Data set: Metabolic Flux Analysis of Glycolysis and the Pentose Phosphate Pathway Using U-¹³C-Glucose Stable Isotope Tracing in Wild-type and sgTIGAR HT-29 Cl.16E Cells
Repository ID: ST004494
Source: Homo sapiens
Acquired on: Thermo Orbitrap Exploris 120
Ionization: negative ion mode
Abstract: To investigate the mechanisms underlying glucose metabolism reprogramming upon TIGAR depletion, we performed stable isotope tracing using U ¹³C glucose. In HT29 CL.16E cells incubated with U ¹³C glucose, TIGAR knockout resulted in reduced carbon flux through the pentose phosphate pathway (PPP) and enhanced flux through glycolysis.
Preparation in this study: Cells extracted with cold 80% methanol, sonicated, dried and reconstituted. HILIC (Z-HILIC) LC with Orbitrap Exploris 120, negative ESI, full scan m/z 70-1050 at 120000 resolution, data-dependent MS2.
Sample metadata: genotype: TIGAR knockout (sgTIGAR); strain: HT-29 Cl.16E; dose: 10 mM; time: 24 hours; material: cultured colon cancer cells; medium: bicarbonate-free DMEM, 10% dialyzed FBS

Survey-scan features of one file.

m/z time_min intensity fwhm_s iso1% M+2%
842.830 3.83 6.3e6 5 19 64
434.948 3.83 3.1e6 10 - -
686.811 3.83 2.1e6 8 19 53
141.017 3.87 9.0e6 5 6 1
336.971 3.87 3.6e6 11 - -
238.994 3.87 2.3e6 11 - -
141.017 3.89 9.7e6 7 5 -
92.034 3.93 2.3e6 12 - -
118.051 3.93 2.8e6 3 6 -
130.051 4.03 4.3e6 1 - -
130.051 4.05 6.7e6 2 5 -
139.043 4.06 8.2e6 2 - -
124.007 4.09 5.1e6 1 - -
77.015 4.11 3.7e6 2 - -
208.985 4.11 2.6e6 2 - -
139.043 4.12 2.8e7 1 - -
88.040 4.12 6.8e6 1 - -
286.978 4.12 4.6e6 3 5 8
79.957 4.12 3.1e6 1 - -
135.030 4.12 2.3e6 3 - -
91.050 4.13 5.6e7 1 - -
118.051 4.13 2.9e6 2 - -
124.007 4.13 1.3e8 2 2 5
139.043 4.13 2.8e7 3 - -
79.957 4.14 4.2e6 2 - -
92.034 4.14 2.1e6 2 - -
124.007 4.14 1.4e8 1 2 4
91.050 4.14 7.6e7 2 - -
88.040 4.15 1.3e7 2 5 19
118.051 4.15 1.2e7 1 8 -
74.025 4.15 6.3e6 1 - -
118.051 4.15 2.2e7 1 4 -
271.004 4.15 1.2e7 4 5 9
447.150 4.15 8.3e6 2 4 5
208.985 4.15 3.4e6 1 - -
92.034 4.15 2.1e6 2 - -
277.059 4.16 3.0e6 2 7 4
74.025 4.16 2.8e7 1 2 -
441.194 4.16 2.5e7 1 - -
430.157 4.16 5.5e6 1 - -
322.135 4.16 2.8e6 1 - -
72.009 4.16 2.6e6 2 - -
259.091 4.17 2.2e8 2 9 1
232.091 4.17 2.2e7 1 - -
265.048 4.17 1.8e7 1 7 -
203.029 4.17 1.2e7 1 4 -
271.102 4.17 7.2e6 1 12 -
275.065 4.17 3.4e6 1 - -
280.084 4.17 2.7e6 1 - -
215.065 4.17 2.5e6 2 - -
173.054 4.17 2.5e6 1 - -
141.017 4.17 5.8e7 1 - -
478.100 4.17 3.5e6 1 - -
560.103 4.17 2.8e6 1 - -
396.097 4.17 2.4e6 1 - -
423.097 4.18 4.8e6 2 - -
419.063 4.18 4.4e6 1 - -
583.069 4.18 3.6e6 1 - -
501.066 4.18 3.5e6 1 - -
337.060 4.18 3.4e6 1 - -
747.075 4.18 2.8e6 1 24 -
341.094 4.18 2.6e6 2 - -
642.106 4.18 2.2e6 1 - -
446.063 4.18 3.4e7 2 - -
282.057 4.18 1.4e7 2 14 -
587.103 4.18 7.3e6 2 18 -
505.100 4.18 7.1e6 2 18 -
669.107 4.18 5.2e6 2 25 -
751.110 4.18 4.4e6 1 29 -
665.072 4.18 3.4e6 1 - -
833.113 4.18 3.2e6 1 28 -
141.017 4.19 3.3e8 1 - -
118.051 4.19 9.5e7 2 5 1
200.054 4.19 7.2e7 2 8 1
528.066 4.19 3.1e7 2 17 4
610.069 4.19 3.1e7 2 16 -
364.060 4.19 2.6e7 2 11 -
692.072 4.19 2.4e7 2 20 -
774.076 4.19 1.9e7 2 24 8
856.078 4.19 8.9e6 2 32 11
938.081 4.19 5.9e6 2 21 -
1020.084 4.19 3.1e6 2 36 -
444.985 4.19 2.5e6 4 - -
1031.567 4.19 2.1e6 2 - -
447.067 4.20 4.2e6 2 - -
608.991 4.20 2.3e6 6 - -
387.009 4.20 2.1e6 2 - -
203.087 4.20 1.1e7 5 - -
116.972 4.20 3.4e6 2 - -
362.982 4.20 2.8e6 4 - -
79.449 4.20 9.4e6 2 - -
201.071 4.20 4.3e6 6 - -
690.994 4.20 2.3e6 5 - -
202.079 4.21 1.9e7 6 13 -
881.050 4.21 3.5e6 8 25 -
920.046 4.21 3.2e6 4 - -
141.017 4.21 3.7e8 1 4 1
223.020 4.22 1.5e8 12 - -
716.042 4.22 4.1e7 10 29 -
798.045 4.22 2.0e7 9 - -
307.027 4.22 5.5e6 11 - -
526.988 4.22 2.2e6 7 - -
879.044 4.22 4.6e7 9 - -
280.979 4.22 2.5e6 4 - -
97.672 4.22 2.2e6 9 - -
387.026 4.23 3.1e8 11 - -
551.032 4.23 2.8e8 10 - -
633.035 4.23 2.5e8 10 18 5
142.020 4.23 1.9e7 1 - -
70.338 4.23 1.3e7 4 - -
553.037 4.23 1.1e7 11 - -
88.561 4.23 4.3e6 8 - -
305.023 4.23 3.2e8 11 9 -
469.029 4.23 2.5e8 11 - -
715.038 4.23 2.1e8 10 - -
797.041 4.23 8.8e7 9 - -
961.047 4.23 3.4e7 8 28 9
79.449 4.23 1.1e7 2 - -
1043.050 4.24 8.6e6 10 - -
799.047 4.24 6.1e6 8 - -
552.036 4.24 4.6e7 11 - -
388.029 4.24 3.5e7 11 20 3
880.048 4.24 1.3e7 9 - -
70.449 4.24 2.1e6 7 - -
200.054 4.24 1.1e7 3 - -
141.017 4.25 4.1e8 4 5 -
471.034 4.25 6.9e6 11 - -
920.547 4.25 2.2e6 2 - -
70.338 4.26 1.1e7 2 - -
739.000 4.26 4.8e6 14 24 -
470.033 4.26 3.5e7 11 - -
1002.049 4.26 6.5e6 8 70 -
961.549 4.26 2.6e6 8 - -
224.023 4.27 1.1e7 12 - -
118.051 4.27 9.9e6 4 - -
1044.053 4.27 2.3e6 5 - -
142.020 4.29 1.8e7 2 - -
141.017 4.30 3.9e8 5 5 -
600.031 4.31 3.0e6 2 - -
108.012 4.31 2.8e6 2 - -
436.025 4.31 2.6e6 2 - -
682.034 4.31 2.5e6 3 - -
656.996 4.32 4.4e6 15 - -
1014.029 4.32 2.4e6 4 - -
190.016 4.32 2.2e6 2 - -
141.013 4.33 2.6e6 4 - -
973.028 4.33 2.9e6 3 - -
821.003 4.34 4.8e6 13 29 -
985.008 4.34 4.9e6 12 33 12
574.994 4.34 2.8e6 14 16 -
649.009 4.36 2.8e6 14 - -
141.017 4.36 2.8e8 3 - -
118.051 4.36 6.6e6 3 - -
903.006 4.36 5.0e6 14 - -
567.006 4.37 2.6e6 13 - -
200.054 4.38 4.7e6 2 - -
341.109 4.38 5.0e6 3 14 -
731.012 4.39 2.2e6 17 - -
142.021 4.40 6.4e6 1 - -
141.017 4.42 1.6e8 4 - -
118.051 4.42 3.9e6 2 - -
118.051 4.46 4.7e6 7 - -
141.017 4.47 7.1e7 3 - -
74.025 4.52 9.2e6 1 - -
76.031 4.52 8.2e6 2 - -
146.966 4.52 2.4e6 2 - -
170.057 4.52 2.3e6 1 - -
156.028 4.52 3.4e6 1 7 -
118.051 4.53 8.1e6 2 - -
203.029 4.53 3.5e6 4 5 -
171.039 4.53 3.3e6 2 6 -
173.045 4.53 2.7e6 2 - -
215.065 4.53 2.2e6 2 8 -
74.025 4.54 4.2e7 2 3 -
201.071 4.54 3.5e7 2 - -
76.031 4.54 1.8e7 1 - -
195.051 4.54 5.4e6 2 7 2
156.028 4.54 4.1e6 2 - -
170.057 4.54 3.1e6 3 - -
154.062 4.54 3.0e7 4 - -
154.947 4.54 2.6e6 2 - -
76.031 4.55 1.6e7 2 - -
251.063 4.55 1.4e7 2 - -
88.040 4.55 4.4e6 1 - -
245.043 4.55 5.3e6 2 6 1
74.025 4.56 2.1e7 2 - -
88.040 4.56 5.7e6 2 4 1
146.966 4.57 3.3e6 5 - -
76.031 4.57 5.3e6 1 - -
230.039 4.58 7.2e6 3 5 3
127.051 4.58 3.1e6 2 6 3
145.062 4.59 1.6e7 3 - -
141.017 4.59 1.8e7 4 - -
141.017 4.63 1.7e7 7 - -
146.966 4.63 2.9e6 1 - -
239.040 4.66 3.2e6 3 8 2
118.051 4.66 3.0e6 1 - -
170.057 4.66 2.6e6 1 - -
154.062 4.68 2.6e7 4 0 -
201.071 4.68 1.3e7 4 - -
